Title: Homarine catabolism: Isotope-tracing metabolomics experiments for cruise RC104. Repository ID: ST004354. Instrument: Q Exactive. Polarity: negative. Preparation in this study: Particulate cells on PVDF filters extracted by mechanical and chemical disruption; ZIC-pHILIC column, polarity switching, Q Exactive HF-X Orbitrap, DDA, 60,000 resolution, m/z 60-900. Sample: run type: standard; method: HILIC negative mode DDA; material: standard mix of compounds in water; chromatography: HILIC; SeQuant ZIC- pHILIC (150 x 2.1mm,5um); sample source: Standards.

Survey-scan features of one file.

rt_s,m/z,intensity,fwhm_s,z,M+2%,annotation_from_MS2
494,85.0282,6.5e5,17,1,-,
495,106.0398,2.6e6,52,1,-,
495,107.0350,6.9e5,6,-,-,
495,132.0556,4.0e5,52,1,-,
495,131.0352,1.3e5,6,-,-,
495,133.0508,1.2e5,3,-,-,
495,148.0505,1.2e5,4,-,-,
495,163.0616,1.1e5,14,-,-,
495,157.0510,1.1e5,4,-,-,
495,107.0238,1.1e5,4,-,-,
495,171.0667,1.0e5,6,-,-,
495,122.0348,9.9e4,6,-,-,
495,175.0617,8.3e4,12,-,-,
496,120.0555,1.6e5,17,-,-,
496,130.0399,1.2e5,4,-,-,
496,134.0349,1.1e5,6,-,-,
497,148.0427,2.5e5,20,-,-,
499,215.0737,2.7e5,31,-,-,
499,214.0809,2.4e5,9,-,-,
499,141.0003,1.2e5,33,-,-,
500,61.0008,2.0e5,9,-,-,
500,100.9843,1.2e5,558,-,-,
503,76.9687,1.5e5,312,-,-,
505,74.9925,5.1e5,34,-,-,
505,212.0940,1.7e5,46,-,-,
505,211.2802,8.0e4,18,-,-,
509,61.0168,9.2e4,5,-,-,
513,62.9960,1.8e6,98,-,-,
513,146.0448,7.6e5,31,1,-,
514,98.0235,8.1e4,79,-,-,
515,180.9573,1.0e5,94,1,-,
517,145.0509,2.8e5,11,-,-,
517,105.0445,1.7e5,9,-,-,
517,131.0351,1.6e5,8,-,-,
517,130.0399,1.3e5,25,-,-,
517,118.0399,1.3e5,28,-,-,
517,159.0667,1.0e5,9,-,-,
517,186.0777,9.4e4,20,-,-,
520,122.0348,9.5e4,45,-,-,
520,131.0352,8.1e4,15,-,-,
520,147.0666,7.9e4,31,-,-,
524,61.0169,1.2e5,5,-,-,
526,89.0231,1.7e5,19,-,-,
533,102.0548,1.5e5,32,-,-,
533,61.0169,1.0e5,8,-,-,
534,214.0809,1.5e5,7,-,-,
535,137.0345,2.0e6,15,1,-,
536,93.0445,1.1e6,15,1,-,
536,65.0132,9.7e4,32,-,-,
536,150.0663,9.5e4,36,-,-,
536,131.0352,7.8e4,13,-,-,
538,83.0238,4.2e5,32,-,-,
538,148.0506,1.1e5,11,-,-,
538,136.0505,1.1e5,8,-,-,
539,61.0007,1.1e5,15,-,-,
539,214.0809,1.1e5,8,-,-,
545,71.0125,9.7e4,19,-,-,
546,140.9182,2.0e5,12,-,-,
546,222.7643,1.5e5,19,-,-,
546,224.7624,1.2e5,19,-,-,
546,214.0807,1.2e5,12,-,-,
546,61.0007,1.1e5,10,-,-,
548,80.9155,9.9e5,15,-,-,
548,78.9176,6.8e5,15,-,-,
548,142.9162,1.9e5,14,-,-,
550,116.0705,3.2e5,16,1,-,
550,61.0004,1.1e5,7,-,-,
552,128.0705,2.9e5,16,1,-,
554,146.0812,1.1e5,16,-,-,
556,131.0352,8.0e4,11,-,-,
558,289.0929,1.7e5,16,1,-,
560,214.0810,1.2e5,14,-,-,
561,233.1027,4.8e5,15,1,-,C10H17O6-
561,105.0445,1.1e5,11,-,-,
562,116.0467,1.5e5,12,-,-,
564,131.0352,1.0e5,11,-,-,
568,145.0509,2.1e5,21,-,-,
568,105.0446,1.2e5,6,-,-,
568,61.0007,1.1e5,21,-,-,
568,122.0349,1.1e5,4,-,-,
572,114.0548,2.9e5,15,1,-,
576,105.0445,9.8e4,12,-,-,
581,214.0808,1.2e5,19,-,-,
581,61.0007,9.9e4,5,-,-,
585,105.0445,8.4e4,14,-,-,
585,61.0169,7.8e4,12,-,-,
586,230.1028,8.3e4,15,-,-,
587,61.0005,1.2e5,16,-,-,
587,61.0168,1.0e5,8,-,-,
591,187.1081,7.7e5,16,1,-,
594,180.0658,4.1e5,17,1,-,Tyrosine; C9H11NO3 [M-H]-
594,132.8667,1.6e5,22,-,-,
594,214.0806,1.5e5,14,-,-,
599,61.0008,7.7e4,10,-,-,
600,76.9901,1.5e5,96,-,-,
600,134.8636,8.6e4,25,-,-,
604,214.0810,1.4e5,15,-,-,
604,61.0006,1.3e5,22,-,-,
604,61.0166,8.3e4,5,-,-,
605,61.9870,3.2e6,80,-,-,
